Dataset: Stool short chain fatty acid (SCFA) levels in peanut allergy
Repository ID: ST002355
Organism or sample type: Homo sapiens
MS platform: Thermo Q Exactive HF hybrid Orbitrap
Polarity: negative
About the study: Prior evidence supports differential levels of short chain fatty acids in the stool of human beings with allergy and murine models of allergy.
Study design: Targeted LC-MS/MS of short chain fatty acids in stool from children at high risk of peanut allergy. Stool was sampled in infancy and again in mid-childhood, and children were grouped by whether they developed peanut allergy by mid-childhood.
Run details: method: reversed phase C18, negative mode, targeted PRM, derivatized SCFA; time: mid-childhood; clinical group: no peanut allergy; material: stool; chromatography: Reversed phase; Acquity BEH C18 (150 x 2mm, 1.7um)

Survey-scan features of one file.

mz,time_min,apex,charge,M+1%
252.099,6.65,1.5e4,-,-
235.863,6.65,1.4e4,-,-
299.115,6.65,1.0e4,-,-
301.932,6.65,1.0e4,-,-
252.997,6.65,5.6e3,-,-
201.018,6.65,7.1e3,-,-
247.964,6.65,5.8e3,-,-
332.933,6.66,6.2e3,-,-
263.856,6.66,5.3e3,-,-
288.901,6.66,5.8e3,-,-
248.900,6.67,5.4e3,-,-
266.115,6.68,1.0e4,-,-
449.228,6.68,1.3e4,-,-
422.209,6.69,1.4e4,-,-
386.232,6.69,2.5e4,1,19
196.941,6.69,6.4e3,-,-
217.013,6.69,5.2e3,-,-
234.052,6.69,8.2e3,-,-
334.998,6.70,8.4e3,-,-
235.990,6.70,1.7e4,-,-
207.984,6.70,7.0e3,-,-
212.911,6.70,5.2e3,-,-
298.105,6.71,6.6e3,-,-
164.836,6.71,5.4e3,-,-
167.020,6.72,5.2e3,-,-
238.047,6.72,2.2e4,-,-
304.071,6.72,1.6e4,-,-
331.090,6.72,8.6e3,-,-
268.094,6.72,2.4e4,-,-
178.062,6.72,6.4e3,-,-
252.996,6.72,5.1e3,-,-
180.812,6.73,5.8e3,-,-
203.014,6.73,5.8e3,-,-
173.996,6.73,5.6e3,-,-
320.904,6.73,5.5e3,-,-
156.915,6.73,5.3e3,-,-
249.032,6.73,8.2e3,-,-
442.130,6.74,2.6e4,1,18
281.006,6.74,5.7e3,-,-
207.984,6.75,7.9e3,-,-
235.990,6.75,1.6e4,-,-
230.900,6.75,6.9e3,-,-
324.084,6.75,5.8e3,-,-
197.043,6.76,5.3e3,-,-
154.014,6.76,1.2e4,-,-
214.049,6.76,6.0e3,-,-
235.862,6.77,1.7e4,-,-
292.131,6.77,1.4e4,-,-
209.079,6.77,8.6e3,-,-
159.886,6.77,5.9e3,-,-
160.915,6.77,5.2e3,-,-
337.889,6.77,5.2e3,-,-
360.121,6.77,8.8e3,-,-
207.878,6.77,7.8e3,-,-
370.887,6.77,5.6e3,-,-
319.105,6.78,8.1e3,-,-
406.126,6.78,6.3e3,-,-
229.937,6.78,5.4e3,-,-
303.028,6.78,5.4e3,-,-
282.129,6.78,1.1e4,-,-
335.100,6.79,6.9e3,-,-
235.990,6.79,1.6e4,-,-
207.984,6.79,7.5e3,-,-
252.996,6.79,5.4e3,-,-
263.856,6.79,5.3e3,-,-
365.111,6.80,1.6e4,-,-
199.002,6.80,6.0e3,-,-
175.018,6.80,5.7e3,-,-
351.901,6.80,5.3e3,-,-
487.170,6.81,1.3e4,-,-
174.828,6.81,7.1e3,-,-
287.913,6.81,5.5e3,-,-
174.998,6.82,7.6e3,-,-
308.998,6.82,6.8e3,-,-
243.010,6.82,6.1e3,-,-
153.055,6.82,5.9e3,-,-
436.878,6.82,5.7e3,-,-
325.185,6.82,5.4e3,-,-
298.888,6.82,5.1e3,-,-
253.827,6.82,5.8e3,-,-
165.030,6.83,1.1e4,-,-
212.995,6.83,1.1e4,-,-
195.025,6.83,5.8e3,-,-
161.902,6.83,5.4e3,-,-
295.882,6.83,5.2e3,-,-
185.027,6.83,5.2e3,-,-
181.009,6.83,1.0e4,-,-
160.915,6.83,6.3e3,-,-
272.922,6.83,5.2e3,-,-
209.921,6.84,1.6e4,-,-
237.077,6.84,1.2e4,-,-
233.911,6.84,7.7e3,-,-
307.917,6.84,5.1e3,-,-
356.137,6.84,9.1e3,-,-
331.023,6.85,1.0e4,-,-
193.009,6.85,9.6e3,-,-
191.071,6.85,9.2e3,-,-
207.985,6.85,8.4e3,-,-
298.996,6.85,5.8e3,-,-
334.141,6.85,5.5e3,-,-
332.923,6.85,5.3e3,-,-
222.899,6.85,6.9e3,-,-
253.031,6.85,5.3e3,-,-
218.989,6.85,1.1e4,-,-
296.891,6.85,7.9e3,-,-
174.997,6.85,7.7e3,-,-
175.968,6.85,7.3e3,-,-
376.904,6.85,6.2e3,-,-
315.834,6.86,1.0e4,-,-
242.990,6.86,7.1e3,-,-
242.875,6.86,5.5e3,-,-
318.875,6.86,5.1e3,-,-
171.066,6.86,2.4e4,-,-
238.995,6.86,8.2e3,-,-
222.984,6.87,1.1e4,-,-
363.029,6.87,1.1e4,-,-
374.907,6.87,1.5e4,-,-
249.964,6.87,1.2e4,-,-
172.028,6.87,9.1e3,-,-
271.002,6.88,1.3e4,-,-
253.011,6.88,1.1e4,-,-
174.914,6.88,8.4e3,-,-
295.029,6.89,1.9e4,-,-
239.015,6.89,1.6e4,-,-
272.981,6.89,1.3e4,-,-
296.089,6.89,2.3e4,-,-
269.006,6.89,2.2e4,-,-
235.990,6.89,2.1e4,-,-
277.097,6.89,2.1e4,-,-
257.026,6.89,1.3e4,-,-
293.031,6.90,1.9e4,-,-
321.032,6.90,1.8e4,-,-
228.909,6.90,1.8e4,-,-
219.009,6.90,1.7e4,-,-
274.997,6.90,1.6e4,-,-
265.951,6.90,1.4e4,-,-
251.007,6.90,1.3e4,-,-
403.879,6.90,1.3e4,-,-
326.091,6.90,1.1e4,-,-
224.999,6.90,2.5e4,-,-
461.178,6.90,2.0e4,-,-
283.021,6.90,1.7e4,-,-
349.995,6.90,1.7e4,-,-
289.121,6.90,1.7e4,-,-
324.084,6.90,1.6e4,-,-
473.113,6.90,1.6e4,-,-
169.091,6.90,1.6e4,-,-
308.989,6.90,1.3e4,-,-
170.986,6.90,1.2e4,-,-
312.996,6.91,2.4e4,-,-
322.022,6.91,2.1e4,-,-
251.149,6.91,1.7e4,-,-
455.123,6.91,1.3e4,-,-
187.942,6.91,1.2e4,-,-
388.012,6.91,1.1e4,-,-
153.052,6.91,2.4e4,-,-
252.075,6.91,2.3e4,-,-
301.012,6.91,1.8e4,-,-
443.866,6.91,1.4e4,-,-
166.926,6.91,1.4e4,-,-
236.759,6.91,1.3e4,-,-
283.947,6.91,1.1e4,-,-
171.007,6.92,1.9e4,-,-
301.121,6.92,2.4e4,-,-
460.159,6.92,2.1e4,-,-
446.907,6.92,2.0e4,-,-
462.096,6.92,1.7e4,-,-
237.035,6.92,1.5e4,-,-
162.998,6.92,1.5e4,-,-
175.968,6.92,1.5e4,-,-
329.839,6.92,1.4e4,-,-
367.004,6.92,1.3e4,-,-
299.920,6.93,1.7e4,-,-
307.003,6.93,1.4e4,-,-
250.888,6.93,1.3e4,-,-
188.101,6.93,1.3e4,-,-
154.014,6.93,1.2e4,-,-
399.921,6.93,9.4e3,-,-
300.903,6.93,2.1e4,-,-
229.874,6.93,1.6e4,-,-
304.914,6.93,1.4e4,-,-
189.889,6.93,1.2e4,-,-
213.932,6.93,1.1e4,-,-
296.891,6.93,1.1e4,-,-
163.941,6.94,1.4e4,-,-
477.097,6.94,1.4e4,-,-
196.947,6.94,1.3e4,-,-
209.921,6.94,1.0e4,-,-
307.875,6.94,8.6e3,-,-
165.066,6.94,6.0e3,-,-
276.061,6.94,2.3e4,-,-
186.929,6.94,1.5e4,-,-
250.145,6.94,1.2e4,-,-
218.988,6.95,1.3e4,-,-
159.981,6.95,1.2e4,-,-
170.985,6.95,1.0e4,-,-
352.996,6.95,2.0e4,-,-
249.019,6.95,1.2e4,-,-
216.937,6.95,1.1e4,-,-
193.932,6.95,9.8e3,-,-
254.917,6.95,9.2e3,-,-
176.817,6.95,2.3e4,-,-
420.984,6.95,1.7e4,-,-
150.946,6.95,1.4e4,-,-
305.972,6.95,1.4e4,-,-
174.926,6.95,1.3e4,-,-
306.050,6.95,1.1e4,-,-
218.321,6.95,1.1e4,-,-
306.041,6.95,9.2e3,-,-
311.834,6.95,8.7e3,-,-
298.105,6.95,7.6e3,-,-
433.872,6.95,6.7e3,-,-
218.854,6.95,6.5e3,-,-
164.035,6.95,6.3e3,-,-
226.998,6.95,5.8e3,-,-
272.072,6.96,2.3e4,-,-
308.959,6.96,1.5e4,-,-
209.921,6.96,1.4e4,-,-
188.933,6.96,1.3e4,-,-
282.954,6.96,1.2e4,-,-
307.970,6.96,1.2e4,-,-
228.903,6.96,1.2e4,-,-
343.907,6.96,1.1e4,-,-
350.859,6.96,1.0e4,-,-
260.005,6.96,9.5e3,-,-
176.952,6.96,8.8e3,-,-
174.997,6.96,8.2e3,-,-
156.915,6.96,6.7e3,-,-
321.912,6.96,6.6e3,-,-
196.922,6.96,1.5e4,-,-
326.009,6.96,1.4e4,-,-
325.902,6.96,1.1e4,-,-
172.929,6.96,7.8e3,-,-
227.011,6.96,7.5e3,-,-
298.888,6.96,5.2e3,-,-
225.916,6.97,1.4e4,-,-
193.926,6.97,8.9e3,-,-
152.978,6.97,8.7e3,-,-
222.899,6.97,7.1e3,-,-
287.016,6.97,7.0e3,-,-
165.055,6.97,6.3e3,-,-
332.923,6.97,6.1e3,-,-
178.993,6.97,1.7e4,-,-
221.903,6.97,1.0e4,-,-
200.998,6.97,9.3e3,-,-
171.946,6.97,7.1e3,-,-
167.071,6.97,6.9e3,-,-
266.990,6.97,6.5e3,-,-
206.840,6.97,5.8e3,-,-
153.016,6.97,5.6e3,-,-
159.938,6.98,8.2e3,-,-
333.899,6.98,7.7e3,-,-
292.909,6.98,7.5e3,-,-
321.943,6.98,6.3e3,-,-
207.005,6.98,5.7e3,-,-
196.895,6.99,6.5e3,-,-
179.841,6.99,6.1e3,-,-
166.943,6.99,6.0e3,-,-
326.989,6.99,5.9e3,-,-
236.878,6.99,5.3e3,-,-
189.921,6.99,1.3e4,-,-
355.863,6.99,6.2e3,-,-
229.937,6.99,5.6e3,-,-
316.094,7.00,9.4e3,-,-
342.825,7.00,7.4e3,-,-
203.844,7.00,1.5e4,-,-
251.864,7.00,1.3e4,-,-
164.897,7.00,1.0e4,-,-
322.887,7.00,7.4e3,-,-
253.861,7.01,1.2e4,-,-
209.921,7.01,1.4e4,-,-
235.864,7.02,1.4e4,-,-
291.884,7.02,6.0e3,-,-
214.049,7.02,5.5e3,-,-
265.890,7.02,1.5e4,-,-
211.831,7.02,7.6e3,-,-
253.031,7.03,6.2e3,-,-
177.844,7.03,5.8e3,-,-
259.817,7.03,1.8e4,-,-
326.904,7.03,6.9e3,-,-
316.106,7.03,6.6e3,-,-
219.863,7.03,1.5e4,-,-
309.871,7.03,8.6e3,-,-
317.946,7.03,6.5e3,-,-
325.863,7.04,1.2e4,-,-
243.010,7.04,7.3e3,-,-
242.875,7.04,6.7e3,-,-
168.906,7.04,5.9e3,-,-
265.031,7.04,5.6e3,-,-
436.878,7.04,5.3e3,-,-
335.100,7.04,1.5e4,-,-
170.870,7.05,5.4e3,-,-
298.888,7.05,6.7e3,-,-
160.915,7.06,5.7e3,-,-
235.020,7.06,5.3e3,-,-
221.842,7.06,7.4e3,-,-
256.955,7.06,6.2e3,-,-
442.149,7.07,1.5e4,-,-
189.870,7.07,1.0e4,-,-
172.830,7.07,1.2e4,-,-
172.832,7.07,6.1e3,-,-
187.873,7.08,1.6e4,-,-
235.991,7.08,1.6e4,-,-
219.845,7.08,1.1e4,-,-
155.865,7.08,7.5e3,-,-
287.913,7.08,5.2e3,-,-
174.997,7.08,7.4e3,-,-
187.894,7.08,5.7e3,-,-
332.933,7.08,5.3e3,-,-
211.992,7.09,6.0e3,-,-
185.027,7.09,5.6e3,-,-
225.062,7.09,5.4e3,-,-
285.017,7.09,5.5e3,-,-
241.039,7.10,2.0e4,-,-
223.028,7.10,1.5e4,-,-
288.044,7.10,6.8e3,-,-
218.982,7.10,5.7e3,-,-
307.857,7.10,5.3e3,-,-
287.016,7.10,5.3e3,-,-
235.862,7.10,1.7e4,-,-
174.998,7.10,8.0e3,-,-
352.873,7.10,6.9e3,-,-
315.088,7.10,8.4e3,-,-
277.016,7.10,6.9e3,-,-
279.955,7.12,1.5e4,-,-
256.890,7.12,7.6e3,-,-
240.911,7.12,7.1e3,-,-
177.865,7.12,5.9e3,-,-
164.836,7.12,5.7e3,-,-
168.836,7.12,1.3e4,-,-
265.887,7.12,6.0e3,-,-
235.990,7.13,1.6e4,-,-
216.013,7.13,8.5e3,-,-
269.845,7.13,6.8e3,-,-
202.918,7.13,5.8e3,-,-
208.961,7.13,5.7e3,-,-
355.862,7.13,5.4e3,-,-
180.813,7.13,5.3e3,-,-
237.898,7.13,5.8e3,-,-
162.838,7.14,1.5e4,-,-
309.880,7.14,7.4e3,-,-
168.980,7.14,6.0e3,-,-
231.009,7.14,5.5e3,-,-
153.868,7.14,1.3e4,-,-
174.828,7.14,7.0e3,-,-
295.882,7.14,5.3e3,-,-
253.031,7.15,6.0e3,-,-
168.002,7.15,5.9e3,-,-
247.924,7.16,1.6e4,-,-
362.148,7.17,6.8e3,-,-
182.977,7.17,5.9e3,-,-
226.928,7.17,8.5e3,-,-
305.918,7.18,6.5e3,-,-
166.943,7.18,5.6e3,-,-
326.989,7.18,5.3e3,-,-
170.833,7.18,2.0e4,-,-
165.055,7.18,5.2e3,-,-
329.007,7.19,5.9e3,-,-
364.878,7.19,5.7e3,-,-
173.944,7.19,5.4e3,-,-
372.903,7.19,5.2e3,-,-
387.095,7.19,8.8e3,-,-
396.180,7.19,7.2e3,-,-
363.870,7.19,5.9e3,-,-
160.915,7.19,5.2e3,-,-
377.067,7.20,1.1e4,-,-
409.077,7.20,8.0e3,-,-
251.822,7.20,5.1e3,-,-
235.990,7.21,1.6e4,-,-
228.964,7.22,8.9e3,-,-
233.911,7.22,7.8e3,-,-
170.985,7.23,6.9e3,-,-
326.989,7.23,5.3e3,-,-
291.884,7.23,5.8e3,-,-
373.011,7.23,5.7e3,-,-
375.879,7.24,9.1e3,-,-
317.090,7.24,6.1e3,-,-
156.925,7.24,5.7e3,-,-
159.886,7.24,6.3e3,-,-
225.107,7.24,5.9e3,-,-
301.095,7.24,5.7e3,-,-
287.913,7.24,5.6e3,-,-
298.888,7.25,5.5e3,-,-
190.993,7.25,5.3e3,-,-
235.990,7.25,1.6e4,-,-
207.984,7.25,7.1e3,-,-
174.997,7.26,7.3e3,-,-
159.102,7.26,5.2e3,-,-
231.009,7.27,5.3e3,-,-
218.989,7.28,1.2e4,-,-
214.145,7.28,7.8e3,-,-
190.993,7.28,5.3e3,-,-
168.923,7.29,5.2e3,-,-
192.989,7.29,2.4e4,-,-
373.011,7.29,5.4e3,-,-
182.065,7.30,2.0e4,-,-
235.990,7.30,1.6e4,-,-
331.105,7.30,1.8e4,-,-
190.993,7.30,6.0e3,-,-
194.855,7.30,5.6e3,-,-
